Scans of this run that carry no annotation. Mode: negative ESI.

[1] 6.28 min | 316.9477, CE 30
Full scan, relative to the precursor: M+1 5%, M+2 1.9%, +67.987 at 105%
112.9854	999

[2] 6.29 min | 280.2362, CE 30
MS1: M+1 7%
159.1404	40
244.0701	41
270.1479	43
280.2362	999

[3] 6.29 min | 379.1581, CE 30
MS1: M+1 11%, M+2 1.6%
84.9384	67
99.9256	190
100.9335	125
116.9284	401
135.8470	22
146.9609	237
174.9560	999
293.2130	32
310.8615	20
317.1588	52
335.1691	31
343.1372	32
361.1491	50
379.1590	131

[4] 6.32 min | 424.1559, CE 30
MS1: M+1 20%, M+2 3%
77.9503	70
84.9903	84
99.9257	706
100.9335	999
102.0605	73
116.9284	406
117.9209	64
134.0504	61
138.9238	72
144.9231	227
361.1487	85
379.1572	331
407.2068	92

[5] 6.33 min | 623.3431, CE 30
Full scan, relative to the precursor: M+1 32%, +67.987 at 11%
78.9587	508
151.0397	794
317.0385	403
341.0929	334
350.8439	662
357.0887	999
418.8299	450
461.1877	350
531.3484	332
572.7674	329

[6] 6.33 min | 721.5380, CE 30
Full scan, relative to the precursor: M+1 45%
95.9404	287
127.0510	412
281.2463	348
296.2472	293
314.7397	249
319.1372	264
439.2811	692
511.6802	293
564.0374	302
637.8229	268
696.0090	298
721.5363	999

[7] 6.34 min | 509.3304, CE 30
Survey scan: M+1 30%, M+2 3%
96.9598	46
96.9694	20
104.8650	19
174.9551	49
214.8102	19
304.9136	58
396.2194	23
406.0308	24
490.8012	23
490.8431	20
509.3307	999

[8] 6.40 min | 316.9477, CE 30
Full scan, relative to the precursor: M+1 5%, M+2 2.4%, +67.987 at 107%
112.9854	999

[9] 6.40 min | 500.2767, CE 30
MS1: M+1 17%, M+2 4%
79.9573	39
80.9649	9
283.2643	203
284.2677	446
420.3205	21
500.2770	999

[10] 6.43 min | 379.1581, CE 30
84.9385	40
99.9255	90
100.9332	68
102.1124	22
116.9284	241
125.8440	21
146.9609	200
174.9559	999
245.7787	21
249.7289	23
317.1579	26
335.1703	29
342.1906	23
379.1579	96

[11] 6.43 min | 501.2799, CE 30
79.9571	32
80.9648	13
81.9528	19
87.0279	15
92.9276	38
102.9564	52
129.1212	14
160.9516	16
228.9023	40
283.2642	462
284.2679	144
285.2707	129
421.3237	17
422.1283	14
483.5428	16
501.2751	999

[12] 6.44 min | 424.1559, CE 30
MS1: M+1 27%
99.9257	709
100.9335	999
116.9284	367
144.9232	108
150.8521	66
193.9426	70
310.6773	75
316.0844	65
379.1583	349
405.9203	68

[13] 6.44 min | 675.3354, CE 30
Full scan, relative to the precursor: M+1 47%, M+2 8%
100.9335	999
158.9756	606
322.6804	118
343.9741	171
410.1918	122
504.9436	137
506.7221	129

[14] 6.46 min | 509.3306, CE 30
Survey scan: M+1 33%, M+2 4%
96.9596	38
123.0210	25
136.9778	26
158.9862	29
174.9560	36
190.7876	27
229.1059	28
255.1537	27
295.3358	33
304.9138	62
383.8636	27
509.3308	999

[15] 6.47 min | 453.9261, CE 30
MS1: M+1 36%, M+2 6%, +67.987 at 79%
112.9854	999
113.9886	256
290.9319	107
344.0111	105
406.7658	100
424.0960	107

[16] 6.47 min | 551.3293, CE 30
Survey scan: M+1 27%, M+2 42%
118.8513	484
121.0129	418
173.9927	380
277.1224	999
358.7372	378
418.4802	442
519.9944	430
529.7399	405
546.2187	487

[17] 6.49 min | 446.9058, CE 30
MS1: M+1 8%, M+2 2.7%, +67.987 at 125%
146.9611	43
174.9560	999
242.9442	69

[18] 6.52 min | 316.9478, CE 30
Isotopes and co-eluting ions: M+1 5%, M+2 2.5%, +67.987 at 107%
112.9854	999

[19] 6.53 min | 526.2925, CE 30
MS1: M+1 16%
90.0559	30
133.8707	31
200.0273	34
309.2797	138
310.2829	335
497.5840	35
526.2922	999

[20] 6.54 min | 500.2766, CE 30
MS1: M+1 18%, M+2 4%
79.9572	30
80.9649	10
283.2643	198
284.2677	425
420.3208	18
500.2769	999

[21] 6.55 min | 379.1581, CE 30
84.9385	43
99.9254	81
100.9333	49
116.9284	184
141.9348	25
146.9610	244
174.9559	999
297.0056	26
317.1596	33
379.1591	72

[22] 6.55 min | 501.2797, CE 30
84.9446	22
91.1283	22
92.9276	62
102.9564	84
102.9601	23
104.0857	21
123.1056	23
165.9900	26
228.9020	48
283.2642	429
284.2675	159
285.2709	153
501.2755	999

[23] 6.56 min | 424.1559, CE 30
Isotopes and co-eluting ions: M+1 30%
99.9257	717
100.9334	999
116.9282	377
144.9232	160
193.9602	126
307.3419	129
309.0515	110
379.1584	449

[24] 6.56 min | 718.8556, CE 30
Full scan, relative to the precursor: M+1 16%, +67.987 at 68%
112.0983	102
148.8210	263
148.8327	583
148.8449	236
174.9561	627
200.9316	115
242.9437	999
310.9300	236
615.4073	120

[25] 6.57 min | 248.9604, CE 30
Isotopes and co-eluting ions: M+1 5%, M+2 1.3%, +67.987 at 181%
76.1155	20
78.2355	21
101.7851	24
112.9855	999
130.3661	22
151.7953	23
152.8166	23
173.4860	169
190.6808	31
217.4594	23

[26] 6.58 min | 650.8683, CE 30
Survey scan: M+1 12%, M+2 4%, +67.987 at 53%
174.9559	999
189.9805	79
242.9434	954
260.2366	59
310.9311	142
459.3730	77
513.0745	82

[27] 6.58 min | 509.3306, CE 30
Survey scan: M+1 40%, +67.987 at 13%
87.0297	50
120.8906	42
164.9533	46
174.9563	79
210.9915	40
304.9137	148
307.0258	47
401.4913	50
406.7697	49
509.3309	999

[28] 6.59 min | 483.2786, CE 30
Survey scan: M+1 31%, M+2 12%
91.9132	62
279.2346	79
283.2646	234
367.7287	57
417.0409	57
483.2784	999

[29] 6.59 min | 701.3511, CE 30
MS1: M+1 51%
86.9132	32
100.9335	999
157.0114	45
158.9754	551
346.9248	33
364.3593	45
410.2834	48
420.1901	39
559.2856	37
607.3420	39

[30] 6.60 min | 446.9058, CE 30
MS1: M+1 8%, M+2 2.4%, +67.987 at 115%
146.9610	54
174.9560	999
242.9438	96

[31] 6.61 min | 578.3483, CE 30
188.8058	345
197.2103	335
277.1225	999
322.1794	349
508.3552	399

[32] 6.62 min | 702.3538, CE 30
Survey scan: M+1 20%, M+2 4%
77.1028	120
78.8694	100
100.9334	999
101.0227	96
101.9334	230
101.9723	98
158.9750	528
159.9759	119
392.2420	106
406.1324	145
406.1665	152
415.2266	107
436.8238	125
452.2940	135
527.0438	117
531.6403	120

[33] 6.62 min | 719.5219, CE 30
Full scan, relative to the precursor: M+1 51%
127.0510	630
140.9465	181
145.0613	297
165.0847	208
174.9560	305
177.0478	210
200.0852	225
279.2326	385
439.2821	484
471.2248	207
566.7373	210
593.4719	241
624.9972	251
651.0670	213
719.5214	999

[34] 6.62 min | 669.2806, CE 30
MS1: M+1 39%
117.0599	73
126.9049	999
148.8172	119
148.8230	137
148.8287	128
148.8357	252
148.8413	141
148.8471	108
148.8531	90
185.2067	58
192.9290	104
232.1097	73
274.1985	60
398.3532	67
398.6933	69
537.5363	92
598.8777	76
650.4700	68

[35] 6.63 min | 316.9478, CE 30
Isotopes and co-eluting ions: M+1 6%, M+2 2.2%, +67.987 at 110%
112.9854	999

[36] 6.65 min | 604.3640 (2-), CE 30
79.8465	427
80.3962	430
92.6664	412
97.2113	422
102.9393	468
105.7409	401
129.0638	402
164.3504	433
173.4838	999
173.4924	886
220.2391	447
235.2092	417
240.0121	447
251.4156	513
282.2705	502
556.0716	446
602.6448	446
622.2983	464
682.5381	506
727.4277	465
991.6570	452
1140.4501	486

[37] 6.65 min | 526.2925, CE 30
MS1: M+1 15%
198.2493	61
228.9624	46
264.2183	52
309.2799	99
310.2831	380
320.8176	51
526.2928	999

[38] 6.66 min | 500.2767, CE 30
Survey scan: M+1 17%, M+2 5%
79.9570	32
79.9595	10
80.9648	15
101.9952	9
245.7233	9
283.2642	187
284.2676	412
420.3208	16
427.1109	9
500.2768	999

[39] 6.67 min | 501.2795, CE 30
79.9570	40
80.9003	37
92.9278	158
102.9563	114
107.0516	33
228.9031	81
283.2644	460
284.2680	177
285.2708	201
347.9045	33
501.2755	999

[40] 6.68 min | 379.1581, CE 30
84.9383	33
99.9256	37
116.9281	79
146.9610	226
174.9559	999
274.8029	30
379.1592	48

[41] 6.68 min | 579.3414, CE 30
102.9567	999
112.9856	331
146.1285	53
147.0594	50
163.1590	49
170.9437	159
180.9726	54
217.0366	54
238.9317	414
248.9607	97
274.6956	57
277.1226	209
306.9193	62
559.7706	53

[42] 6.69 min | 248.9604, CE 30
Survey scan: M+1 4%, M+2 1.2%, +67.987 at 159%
84.2148	21
112.9855	999
127.3372	21
173.4878	157
212.9933	22

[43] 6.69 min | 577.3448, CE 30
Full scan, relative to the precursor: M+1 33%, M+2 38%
131.1475	69
153.8649	77
174.9559	80
277.1227	999
293.9742	65
294.6785	69
304.9137	97
316.0787	75
375.6871	69
408.6740	75
479.4936	70
509.3297	122
525.3058	73

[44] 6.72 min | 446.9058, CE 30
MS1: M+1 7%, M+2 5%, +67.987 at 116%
146.9608	66
174.9559	999
242.9438	75
306.2628	23
408.1481	23
433.4218	21

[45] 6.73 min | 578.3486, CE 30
82.9180	515
277.1219	999
287.9478	509
436.7528	460
450.2163	463

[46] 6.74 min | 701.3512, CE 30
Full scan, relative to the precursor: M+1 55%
100.9334	999
101.9497	67
123.9948	77
145.8465	63
153.9266	80
158.9753	573
409.2435	93
451.8368	69
642.7826	74

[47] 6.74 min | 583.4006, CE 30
174.9560	560
198.9580	29
210.9177	32
242.9431	310
247.0017	28
286.0844	340
319.2719	29
402.1718	28
406.0104	31
419.3530	60
521.7260	30
580.0645	31
583.4005	999

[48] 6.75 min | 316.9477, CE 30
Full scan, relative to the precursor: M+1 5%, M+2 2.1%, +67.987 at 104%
112.9854	999

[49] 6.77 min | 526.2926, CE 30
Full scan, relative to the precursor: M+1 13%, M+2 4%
79.9572	56
114.8383	50
185.0836	51
261.7611	49
309.2813	185
310.2829	520
377.3266	55
421.9004	54
526.2929	999

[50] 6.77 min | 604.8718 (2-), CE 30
112.9855	772
148.8100	240
148.8174	317
148.8255	295
148.8342	655
148.8418	254
148.8505	267
148.8583	130
158.5491	130
162.0233	135
173.4895	430
176.3902	120
180.9729	453
218.5232	128
248.9603	999
316.9471	166
332.0835	138
439.8275	127
458.3243	125
493.5866	123
673.8495	137
1153.4215	158

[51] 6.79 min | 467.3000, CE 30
96.9600	126
98.9558	109
98.9637	23
308.3848	16
326.2614	17
341.7905	15
347.9194	18
467.3059	999

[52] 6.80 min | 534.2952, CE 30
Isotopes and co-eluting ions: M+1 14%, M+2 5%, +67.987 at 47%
96.9596	45
216.7807	24
230.9268	26
317.9180	29
351.9736	21
405.7924	25
433.4933	31
465.3038	35
466.3075	999

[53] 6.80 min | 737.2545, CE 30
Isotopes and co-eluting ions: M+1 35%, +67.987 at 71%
80.9867	33
96.8644	32
147.0415	35
148.8170	53
148.8228	61
148.8284	96
148.8356	140
148.8411	67
148.8468	79
148.8527	66
195.9163	34
236.2176	42
247.1960	37
435.8543	36
465.3044	999
533.2921	229
614.8882	37
636.3377	33

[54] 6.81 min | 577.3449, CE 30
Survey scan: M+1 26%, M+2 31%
87.8959	212
174.9558	230
261.0473	217
277.1224	999
281.7913	230
291.1633	289
304.9149	360
392.2464	244
465.3049	505

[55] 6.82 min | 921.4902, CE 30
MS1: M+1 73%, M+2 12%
78.9584	83
78.9968	50
152.9957	999
216.8730	53
254.9814	47
260.3246	44
279.2330	85
335.8814	52
340.4200	54
376.3430	57
431.2221	77
451.3457	59
463.6843	55
757.1080	62
808.5876	51

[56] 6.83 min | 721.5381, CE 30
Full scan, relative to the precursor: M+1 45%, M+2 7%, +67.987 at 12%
127.0513	390
145.0619	286
150.0359	128
188.0032	130
248.9405	121
351.7771	120
395.7311	141
405.4296	133
407.9409	150
407.9691	167
427.0588	139
670.5485	130
721.5358	999

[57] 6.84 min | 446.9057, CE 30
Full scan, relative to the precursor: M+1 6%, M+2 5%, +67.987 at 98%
146.9608	44
174.9559	999
242.9430	94

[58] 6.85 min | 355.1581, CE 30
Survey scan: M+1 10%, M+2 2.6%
84.9386	206
99.9256	108
100.9335	230
116.9284	999
293.1584	107
311.1683	223
337.1477	42
355.1583	492

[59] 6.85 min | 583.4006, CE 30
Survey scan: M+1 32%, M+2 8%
174.9560	332
242.9435	226
286.0848	342
292.9361	19
409.2253	22
411.8902	20
419.3533	38
426.9086	20
488.8946	21
522.8691	20
551.6642	19
565.3853	25
583.4007	999

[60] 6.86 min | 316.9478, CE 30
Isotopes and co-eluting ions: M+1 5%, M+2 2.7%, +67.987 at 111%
112.9854	999

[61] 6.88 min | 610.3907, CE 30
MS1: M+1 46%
100.9333	23
116.9284	145
293.1566	22
311.1686	105
355.1582	999

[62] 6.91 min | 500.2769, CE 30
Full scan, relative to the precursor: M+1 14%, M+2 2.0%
79.9570	37
97.9492	18
163.8286	19
174.9138	18
175.9180	23
204.8528	19
244.7892	19
283.2641	197
284.2678	413
311.2963	93
500.2769	999

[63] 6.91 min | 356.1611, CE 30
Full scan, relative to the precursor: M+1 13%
84.9383	205
85.9384	153
88.1009	55
92.0736	58
99.9256	499
100.9257	68
100.9334	291
101.9335	168
116.9284	999
117.9285	699
154.8187	61
172.1884	50
206.1145	51
266.2817	56
294.1602	157
312.1714	465
338.1498	87
356.1607	832

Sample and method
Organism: Helicoverpa armigera
Acquired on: Thermo Fusion Tribrid Orbitrap
Run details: medium: artificial diet; treatment: artificial diet (control); time: mid response (12-24 h); method: negative mode; material: whole larvae; chromatography: Reversed phase; ACQUITY UPLC HSS T3 (100 x 2.1mm,1.8um)
Title: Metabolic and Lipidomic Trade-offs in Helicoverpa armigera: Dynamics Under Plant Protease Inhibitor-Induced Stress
